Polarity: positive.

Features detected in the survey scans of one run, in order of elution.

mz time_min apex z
448.392 13.71 3.3e1 -
153.954 13.72 3.5e1 -
440.360 13.72 6.1e1 -
468.391 13.72 3.6e1 -
556.434 13.72 3.2e1 -
434.383 13.73 3.3e1 -
165.987 13.75 3.2e1 -
440.369 13.76 6.2e1 -
436.388 13.76 4.3e1 -
408.362 13.76 3.8e1 -
149.954 13.77 6.5e1 -
102.508 13.77 5.2e1 -
600.478 13.77 3.8e1 -
149.023 13.77 3.3e1 -
139.989 13.78 1.2e2 -
410.362 13.78 6.8e1 -
454.383 13.78 5.0e1 -
151.953 13.78 3.9e1 -
747.574 13.78 4.3e1 -
512.420 13.78 4.1e1 -
366.327 13.80 4.4e1 -
422.369 13.80 3.6e1 -
158.961 13.80 3.5e1 -
186.975 13.81 6.7e1 -
440.358 13.81 5.2e1 -
452.409 13.81 4.2e1 -
412.396 13.81 3.3e1 -
878.651 13.83 3.6e1 1
484.388 13.83 7.7e1 -
498.393 13.83 3.3e1 -
616.478 13.83 3.2e1 -
158.967 13.84 4.3e1 -
158.004 13.84 3.9e1 -
448.387 13.84 3.5e1 -
451.387 13.84 3.2e1 -
760.584 13.85 3.5e1 -
702.538 13.86 1.0e2 -
790.592 13.86 7.3e1 1
834.613 13.86 5.7e1 1
243.887 13.87 3.9e1 -
421.353 13.87 3.6e1 -
450.408 13.88 4.1e1 -
556.439 13.88 3.6e1 -
102.129 13.88 3.4e1 -
394.345 13.89 3.4e1 -
659.516 13.89 4.2e1 -
600.475 13.89 3.6e1 -
436.389 13.90 5.2e1 -
422.376 13.91 3.8e1 -
426.404 13.91 3.7e1 -
498.397 13.91 3.3e1 -
512.412 13.92 4.9e1 -
498.406 13.92 3.7e1 -
571.457 13.93 5.1e1 -
746.562 13.94 9.5e1 -
703.540 13.94 5.3e1 -
396.340 13.94 4.1e1 -
366.319 13.94 3.8e1 -
284.915 13.94 3.2e1 -
141.960 13.95 5.6e1 -
182.964 13.96 9.6e1 -
468.395 13.97 6.4e1 -
439.396 13.97 3.6e1 -
412.384 13.97 3.6e1 -
540.448 13.98 3.6e1 -
716.558 13.98 3.4e1 -
424.373 13.99 6.8e1 -
154.970 13.99 4.1e1 -
153.955 13.99 3.9e1 -
335.280 13.99 3.7e1 -
366.326 13.99 3.5e1 -
394.351 13.99 3.4e1 -
448.396 14.00 3.2e1 -
702.536 14.00 1.1e2 -
439.391 14.00 3.8e1 -
527.437 14.01 4.8e1 -
158.962 14.01 3.6e1 -
182.967 14.02 1.0e2 -
703.550 14.02 4.2e1 -
465.396 14.02 4.1e1 -
512.410 14.02 3.6e1 -
284.912 14.02 3.5e1 -
412.392 14.02 3.2e1 -
659.516 14.03 4.8e1 -
186.980 14.04 6.8e1 -
440.361 14.04 6.3e1 -
422.376 14.04 4.1e1 -
483.409 14.04 3.2e1 -
703.537 14.05 5.0e1 -
439.401 14.05 3.3e1 -
396.338 14.05 4.4e1 -
462.417 14.05 4.4e1 -
527.429 14.05 4.2e1 -
450.410 14.07 4.7e1 -
462.409 14.07 4.2e1 -
451.403 14.07 3.4e1 -
746.570 14.08 8.5e1 -
149.952 14.09 6.3e1 -
464.430 14.09 4.1e1 -
540.441 14.09 3.8e1 -
149.025 14.09 3.4e1 -
454.371 14.11 4.8e1 -
529.446 14.11 3.2e1 -
243.883 14.11 4.5e1 -
487.367 14.11 3.6e1 -
526.432 14.12 1.2e2 1
452.406 14.12 7.4e1 -
790.596 14.12 6.1e1 1
241.885 14.12 3.3e1 -
468.378 14.14 4.2e1 -
584.478 14.14 3.9e1 -
421.353 14.14 3.3e1 -
658.509 14.15 1.2e2 -
440.355 14.15 5.7e1 -
426.412 14.15 3.7e1 -
662.229 14.15 3.6e1 -
174.962 14.15 3.2e1 -
410.360 14.16 6.7e1 -
526.436 14.16 1.2e2 -
394.352 14.16 3.5e1 -
659.520 14.17 4.8e1 -
464.426 14.17 4.6e1 -
498.403 14.17 4.3e1 -
141.958 14.17 4.1e1 -
747.578 14.18 3.5e1 -
440.375 14.19 1.1e2 -
476.429 14.20 4.0e1 -
571.466 14.21 4.4e1 -
747.564 14.21 3.9e1 -
483.406 14.21 3.5e1 -
422.374 14.22 3.8e1 -
410.349 14.22 6.2e1 -
454.373 14.22 5.4e1 -
678.257 14.22 3.8e1 -
584.471 14.22 3.5e1 -
658.516 14.23 1.1e2 -
556.444 14.23 3.8e1 -
356.389 14.24 6.1e1 -
462.403 14.24 3.6e1 -
661.230 14.25 1.1e2 1
702.543 14.25 9.6e1 -
572.448 14.25 4.9e1 -
462.412 14.25 3.5e1 -
746.574 14.26 6.3e1 -
498.406 14.26 4.6e1 -
423.353 14.26 3.5e1 -
142.994 14.26 3.4e1 -
149.955 14.27 5.9e1 -
466.435 14.27 3.5e1 -
438.390 14.27 1.1e2 -
600.471 14.27 3.5e1 -
440.363 14.28 7.7e1 -
141.985 14.28 6.0e1 -
487.363 14.28 3.9e1 -
377.328 14.28 3.6e1 -
241.882 14.28 3.6e1 -
464.427 14.30 5.5e1 -
426.408 14.30 4.1e1 -
394.344 14.30 3.7e1 -
468.390 14.30 3.5e1 -
335.277 14.31 4.2e1 -
476.421 14.31 4.2e1 -
165.990 14.32 3.3e1 -
450.412 14.33 5.0e1 -
659.524 14.33 4.8e1 -
453.420 14.33 3.5e1 -
284.916 14.33 3.4e1 -
144.982 14.33 3.3e1 -
571.465 14.34 5.3e1 -
102.129 14.34 4.1e1 -
141.987 14.35 5.0e1 -
572.454 14.36 5.4e1 -
584.477 14.36 3.9e1 -
394.351 14.36 3.6e1 -
453.415 14.37 3.9e1 -
335.284 14.38 4.5e1 -
423.340 14.38 3.7e1 -
512.414 14.38 5.1e1 -
615.485 14.38 4.7e1 -
572.440 14.38 4.4e1 -
186.982 14.39 7.5e1 1
448.390 14.39 3.3e1 -
440.425 14.39 3.3e1 -
482.408 14.40 9.9e1 1
424.369 14.40 5.7e1 -
540.443 14.40 4.6e1 -
284.912 14.40 4.5e1 -
462.410 14.40 3.6e1 -
145.956 14.40 3.5e1 -
530.462 14.40 3.4e1 -
153.955 14.40 3.3e1 -
394.345 14.41 3.9e1 -
335.280 14.42 4.7e1 -
527.437 14.42 4.6e1 -
790.601 14.42 3.7e1 -
496.415 14.43 4.8e1 -
790.588 14.43 4.3e1 -
154.968 14.43 3.2e1 -
452.410 14.43 1.1e2 -
427.386 14.43 7.3e1 -
464.419 14.44 5.3e1 -
396.343 14.44 4.2e1 -
223.989 14.45 8.6e1 1
542.428 14.45 3.6e1 -
436.392 14.46 3.8e1 -
760.592 14.46 3.5e1 -
439.397 14.46 3.5e1 -
528.419 14.47 7.9e1 -
702.541 14.47 7.1e1 1
408.364 14.47 7.0e1 -
476.425 14.47 4.7e1 -
615.492 14.47 4.5e1 -
465.404 14.48 5.5e1 -
427.382 14.48 4.7e1 -
396.335 14.48 4.5e1 -
485.385 14.48 3.4e1 -
496.423 14.49 6.7e1 -
556.454 14.49 3.8e1 -
158.969 14.49 3.6e1 -
464.425 14.49 6.4e1 -
450.408 14.49 4.6e1 -
672.522 14.49 3.3e1 -
571.474 14.50 3.7e1 -
562.527 14.50 3.4e1 -
408.372 14.51 5.8e1 -
488.424 14.51 3.2e1 -
174.963 14.52 4.1e1 -
443.336 14.52 4.1e1 -
616.471 14.52 3.7e1 -
156.994 14.52 3.2e1 -
506.469 14.53 3.2e1 -
476.417 14.54 5.5e1 -
149.025 14.54 5.1e1 -
366.327 14.54 4.4e1 -
475.408 14.54 4.2e1 -
490.441 14.54 4.1e1 -
377.326 14.54 3.8e1 -
498.407 14.54 5.3e1 -
482.417 14.56 9.4e1 -
790.591 14.56 3.5e1 -
441.349 14.56 3.3e1 -
410.360 14.58 7.2e1 -
367.194 14.58 4.2e1 -
466.438 14.59 7.4e1 -
492.452 14.59 5.0e1 -
462.411 14.59 3.8e1 -
424.375 14.60 7.4e1 -
142.994 14.60 4.0e1 -
674.482 14.60 4.8e1 -
571.469 14.60 4.1e1 -
528.426 14.61 8.4e1 -
512.421 14.61 5.4e1 -
498.414 14.61 5.0e1 -
380.332 14.62 3.8e1 -
578.564 14.62 3.3e1 -
256.263 14.63 6.9e1 -
628.506 14.63 4.1e1 -
529.442 14.64 5.6e1 -
556.445 14.64 4.2e1 -
493.460 14.64 3.4e1 -
436.378 14.64 3.4e1 -
659.510 14.64 3.3e1 -
440.424 14.65 4.5e1 -
467.436 14.65 4.4e1 -
421.356 14.65 4.2e1 -
502.441 14.65 3.2e1 -
464.421 14.65 7.5e1 -
454.374 14.65 5.6e1 -
746.558 14.65 5.4e1 -
284.913 14.65 4.9e1 -
174.963 14.65 3.6e1 -
490.434 14.66 5.6e1 -
144.984 14.66 4.0e1 -
510.504 14.66 3.2e1 -
141.984 14.67 8.2e1 -
335.277 14.67 5.1e1 -
571.463 14.67 4.5e1 -
436.395 14.67 3.8e1 -
466.429 14.69 8.4e1 -
556.454 14.69 5.6e1 -
616.475 14.69 4.1e1 -
790.601 14.69 3.6e1 -
572.453 14.70 6.3e1 -
488.422 14.70 4.0e1 -
377.327 14.70 3.5e1 -
478.436 14.71 9.6e1 -
637.309 14.71 8.1e1 1
480.453 14.71 7.7e1 -
493.451 14.71 4.2e1 -
600.476 14.71 3.3e1 -
174.958 14.71 3.2e1 -
564.552 14.71 3.1e1 -
528.420 14.71 7.8e1 -
408.367 14.71 5.6e1 -
443.337 14.71 4.3e1 -
436.387 14.71 3.8e1 -
576.550 14.71 3.4e1 -
476.420 14.72 5.4e1 -
241.890 14.72 4.1e1 -
144.981 14.72 3.7e1 -
462.406 14.72 3.5e1 -
394.351 14.72 3.2e1 -
482.401 14.73 7.6e1 -
141.985 14.73 7.6e1 -
454.442 14.73 5.4e1 -
450.412 14.73 4.8e1 -
284.909 14.73 4.3e1 -
548.513 14.73 4.1e1 -
445.325 14.73 4.1e1 -
527.432 14.73 3.4e1 -
419.349 14.73 3.2e1 -
256.263 14.74 7.9e1 -
572.444 14.74 5.5e1 -
485.387 14.74 4.3e1 -
366.324 14.75 5.6e1 -
522.498 14.75 3.9e1 -
528.415 14.76 9.6e1 -
584.483 14.76 4.9e1 -
480.459 14.77 8.0e1 -
380.334 14.77 4.6e1 -
534.500 14.77 4.5e1 -
479.436 14.77 4.4e1 -
442.438 14.77 3.9e1 -
502.442 14.77 3.9e1 -
606.592 14.77 3.6e1 -
464.425 14.78 6.1e1 -
421.351 14.78 3.9e1 -
503.434 14.78 3.4e1 -
141.959 14.79 5.5e1 -
540.449 14.79 5.3e1 -
149.022 14.79 4.7e1 -
659.527 14.79 3.6e1 -
284.914 14.80 7.0e1 -
408.364 14.80 5.7e1 -
507.466 14.80 3.2e1 -
410.353 14.81 7.8e1 -
576.540 14.81 4.2e1 -
536.518 14.81 3.6e1 -
454.433 14.82 7.3e1 -
507.476 14.82 3.2e1 -
450.407 14.82 4.8e1 -
475.412 14.83 5.0e1 -
453.421 14.83 4.9e1 -
616.472 14.83 3.9e1 -
658.517 14.84 7.6e1 -
584.486 14.84 5.3e1 -
530.462 14.84 5.2e1 -
571.470 14.84 5.1e1 -
479.431 14.84 4.7e1 -
421.356 14.84 4.1e1 -
478.437 14.85 8.9e1 -
592.581 14.85 4.1e1 -
544.481 14.85 3.6e1 -
467.446 14.85 3.5e1 -
241.890 14.85 3.3e1 -
546.498 14.86 4.7e1 -
156.990 14.86 3.1e1 -
529.442 14.87 5.3e1 -
566.564 14.87 4.9e1 -
245.883 14.87 3.9e1 -
448.383 14.87 3.7e1 -
142.991 14.87 4.4e1 -
411.359 14.87 4.2e1 -
730.561 14.87 4.1e1 1
380.335 14.87 3.9e1 -
604.575 14.87 3.7e1 1
533.480 14.87 3.2e1 -
494.468 14.88 8.1e1 -
476.427 14.88 6.6e1 -
524.512 14.88 5.3e1 -
608.614 14.88 4.1e1 -
746.568 14.89 5.0e1 -
560.511 14.89 3.7e1 -
646.614 14.89 3.3e1 -
477.424 14.89 3.2e1 -
548.509 14.90 5.1e1 -
465.414 14.90 4.7e1 -
149.952 14.90 4.2e1 -
618.589 14.90 3.6e1 -
574.528 14.90 3.5e1 -
434.368 14.90 3.3e1 -
492.459 14.91 9.5e1 1
556.459 14.91 7.2e1 -
512.414 14.91 6.5e1 -
536.523 14.91 4.9e1 -
439.402 14.91 4.6e1 -
672.526 14.91 3.9e1 -
608.621 14.91 3.8e1 -
456.468 14.91 3.5e1 -
484.388 14.92 1.1e2 1
452.411 14.92 1.0e2 -
540.453 14.92 6.4e1 -
578.564 14.92 4.8e1 -
100.012 14.92 3.9e1 -
419.334 14.92 3.6e1 -
474.401 14.92 3.4e1 -
156.994 14.92 3.3e1 -
409.364 14.92 3.2e1 -
424.376 14.93 7.1e1 -
556.446 14.93 5.7e1 -
